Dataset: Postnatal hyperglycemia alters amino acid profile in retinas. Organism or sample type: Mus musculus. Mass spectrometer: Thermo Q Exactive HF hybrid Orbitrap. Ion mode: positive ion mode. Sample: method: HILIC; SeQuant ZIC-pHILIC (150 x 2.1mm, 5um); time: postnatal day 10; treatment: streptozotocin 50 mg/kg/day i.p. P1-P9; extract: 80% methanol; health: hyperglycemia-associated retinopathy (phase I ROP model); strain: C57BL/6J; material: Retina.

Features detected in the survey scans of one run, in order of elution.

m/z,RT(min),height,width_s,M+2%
403.004,12.76,3.7e4,12,-
262.103,12.78,3.7e5,14,-
214.091,12.78,2.6e5,90,-
184.119,12.78,1.2e5,12,-
372.045,12.78,1.1e5,12,-
271.105,12.78,6.8e4,18,-
422.978,12.78,6.7e4,12,-
381.022,12.78,5.7e4,9,-
212.151,12.78,5.3e4,20,-
545.987,12.78,4.8e4,14,-
261.119,12.78,3.9e4,14,-
620.019,12.78,3.8e4,6,-
223.092,12.78,3.5e4,14,-
210.097,12.78,3.4e4,15,-
142.057,12.80,2.5e5,7,-
248.053,12.80,8.9e4,28,-
213.016,12.80,6.5e4,14,-
478.999,12.80,3.9e4,9,-
163.061,12.80,3.4e4,31,-
97.029,12.82,2.2e5,13,-
184.027,12.82,8.8e4,10,-
299.970,12.82,8.8e4,24,-
465.078,12.82,6.6e4,14,-
261.985,12.82,4.4e4,23,-
276.084,12.82,3.5e4,8,-
338.076,12.84,2.0e5,12,-
221.077,12.84,1.7e5,15,-
240.003,12.84,1.0e5,14,-
379.936,12.84,6.5e4,22,-
337.980,12.84,6.3e4,14,-
204.087,12.84,4.0e4,19,-
435.957,12.84,3.5e4,14,-
112.051,12.87,2.1e5,16,-
402.056,12.91,7.2e4,15,-
218.984,12.91,6.8e4,39,-
248.087,12.91,6.4e4,22,-
502.945,12.91,5.1e4,15,-
98.985,12.94,3.1e5,15,-
278.063,12.94,1.8e5,14,-
116.011,12.94,1.8e5,16,-
243.026,12.94,1.5e5,12,-
270.064,12.94,1.1e5,16,-
140.011,12.94,1.0e5,16,-
459.903,12.94,8.6e4,14,-
260.053,12.94,3.9e4,14,-
481.885,12.94,3.4e4,17,-
261.037,12.96,1.2e5,15,-
196.961,12.96,4.9e4,16,-
334.118,12.96,4.1e4,15,-
433.887,12.96,3.4e4,15,-
283.019,12.99,7.7e4,16,-
416.860,12.99,5.0e4,15,-
145.985,12.99,4.9e4,77,-
335.073,13.03,2.1e5,14,-
336.894,13.03,8.4e4,20,-
353.921,13.03,5.9e4,20,-
118.087,13.05,7.4e4,132,-
438.842,13.05,4.6e4,16,-
125.071,13.08,5.8e4,151,-
198.076,13.08,3.7e4,15,-
256.928,13.10,1.6e5,23,-
184.119,13.10,4.1e4,5,-
171.005,13.10,3.5e4,12,-
193.988,13.10,3.4e4,42,-
279.686,13.12,9.1e4,27,-
278.910,13.12,8.5e4,21,-
358.876,13.12,5.5e4,18,-
152.071,13.12,3.6e4,12,-
233.113,13.14,3.0e5,12,-
176.962,13.16,2.2e5,40,-
380.858,13.16,3.6e4,20,-
329.157,13.19,5.4e4,14,-
346.041,13.19,3.6e4,14,-
948.965,13.21,2.1e5,37,-
572.271,13.21,1.2e5,20,-
273.037,13.21,1.0e5,16,-
469.050,13.21,5.7e4,13,-
285.121,13.21,3.5e4,31,-
313.029,13.24,5.6e4,16,-
219.005,13.24,5.0e4,14,-
237.016,13.24,4.9e4,14,-
389.132,13.26,9.0e4,16,-
758.573,13.26,8.7e4,24,-
759.373,13.26,6.8e4,42,-
101.108,13.26,4.0e4,24,-
947.964,13.28,2.6e5,25,-
758.773,13.28,1.9e5,27,-
508.003,13.28,1.8e5,20,-
762.692,13.28,3.4e4,18,-
758.973,13.31,1.8e5,27,-
205.082,13.31,1.6e5,13,-
303.047,13.31,1.4e5,16,-
759.174,13.31,1.1e5,36,-
218.125,13.31,4.8e4,14,-
212.152,13.31,4.2e4,16,-
184.119,13.31,3.9e4,11,-
777.885,13.33,2.2e5,23,-
522.203,13.33,7.4e4,29,-
316.079,13.33,6.2e4,14,-
321.058,13.33,5.8e4,14,-
343.040,13.33,5.4e4,16,-
991.481,13.33,4.5e4,49,-
276.155,13.36,1.4e5,22,-
777.634,13.36,1.3e5,23,-
212.039,13.36,5.2e4,29,-
948.715,13.38,3.7e5,36,-
544.010,13.38,3.8e4,14,-
990.730,13.38,3.7e4,17,-
589.045,13.40,1.7e5,17,-
567.062,13.40,3.7e4,13,-
855.812,13.40,3.4e4,10,-
190.119,13.43,6.4e4,13,-
665.040,13.43,5.9e4,16,-
426.991,13.43,5.4e4,16,-
990.981,13.43,5.1e4,29,-
212.150,13.43,5.1e4,50,-
184.118,13.43,4.6e4,18,-
611.027,13.43,3.7e4,17,-
792.986,13.43,3.3e4,29,-
359.085,13.45,1.2e5,13,-
233.149,13.45,1.2e5,13,-
562.155,13.45,9.4e4,14,-
219.134,13.45,7.5e4,14,-
176.038,13.48,7.9e4,13,-
484.117,13.48,7.5e4,18,-
274.014,13.48,7.0e4,12,-
262.139,13.50,4.0e4,15,-
88.022,13.50,3.8e4,17,-
366.096,13.52,6.3e4,14,-
245.056,13.52,5.6e4,19,-
383.116,13.54,1.2e5,18,-
705.941,13.54,1.1e5,43,-
573.269,13.54,4.1e4,15,-
572.767,13.57,1.5e5,14,-
572.519,13.57,1.3e5,39,-
304.161,13.57,1.1e5,15,-
262.050,13.57,1.0e5,61,-
105.043,13.57,6.6e4,64,-
319.113,13.57,6.5e4,14,-
291.119,13.59,1.2e5,11,-
405.162,13.59,1.2e5,12,-
706.370,13.59,1.0e5,38,-
949.467,13.59,4.8e4,38,-
462.042,13.59,4.4e4,15,-
323.011,13.59,3.7e4,22,-
549.511,13.59,3.6e4,37,-
706.656,13.59,3.6e4,32,-
823.596,13.59,3.4e4,35,-
152.057,13.61,4.0e5,15,-
618.074,13.61,3.0e5,42,-
617.949,13.61,2.9e5,42,-
617.824,13.61,2.2e5,39,-
618.200,13.61,2.0e5,37,-
618.450,13.61,7.1e4,41,-
705.797,13.61,5.4e4,29,-
763.020,13.61,5.0e4,22,-
442.043,13.61,4.5e4,15,-
588.287,13.61,3.8e4,19,-
823.430,13.61,3.7e4,30,-
505.084,13.61,3.5e4,14,-
617.698,13.63,8.5e4,39,-
706.513,13.63,5.9e4,38,-
727.124,13.63,5.7e4,11,-
365.062,13.63,4.1e4,12,-
538.084,13.63,3.4e4,16,-
618.575,13.66,4.1e4,39,-
587.619,13.68,1.0e5,17,-
506.006,13.68,3.5e4,14,-
334.124,13.70,6.7e4,14,-
290.146,13.72,4.4e4,17,-
706.083,13.75,1.5e5,39,-
706.227,13.77,1.4e5,39,-
372.545,13.77,1.3e5,15,-
744.083,13.77,7.2e4,17,-
212.040,13.77,4.0e4,35,-
305.192,13.82,6.7e4,11,-
304.999,13.82,6.6e4,13,-
306.096,13.84,7.2e4,14,-
823.764,13.84,3.8e4,26,-
84.045,13.87,3.6e5,14,-
408.161,13.87,2.5e5,14,-
287.087,13.87,2.0e5,13,-
278.063,13.87,1.4e5,17,-
618.325,13.87,1.2e5,39,-
283.019,13.87,1.1e5,21,-
102.056,13.87,9.1e4,14,-
322.124,13.87,8.3e4,11,-
349.062,13.87,7.5e4,15,-
609.189,13.87,6.3e4,11,-
375.114,13.87,5.9e4,15,-
320.108,13.87,5.5e4,14,-
241.082,13.87,5.1e4,13,-
446.117,13.87,4.6e4,15,-
212.152,13.87,4.2e4,14,-
352.117,13.87,3.3e4,14,-
299.085,13.89,2.7e5,13,-
581.194,13.89,2.5e5,10,-
343.054,13.89,2.4e5,15,8
261.037,13.89,2.0e5,18,-
538.168,13.89,1.0e5,17,-
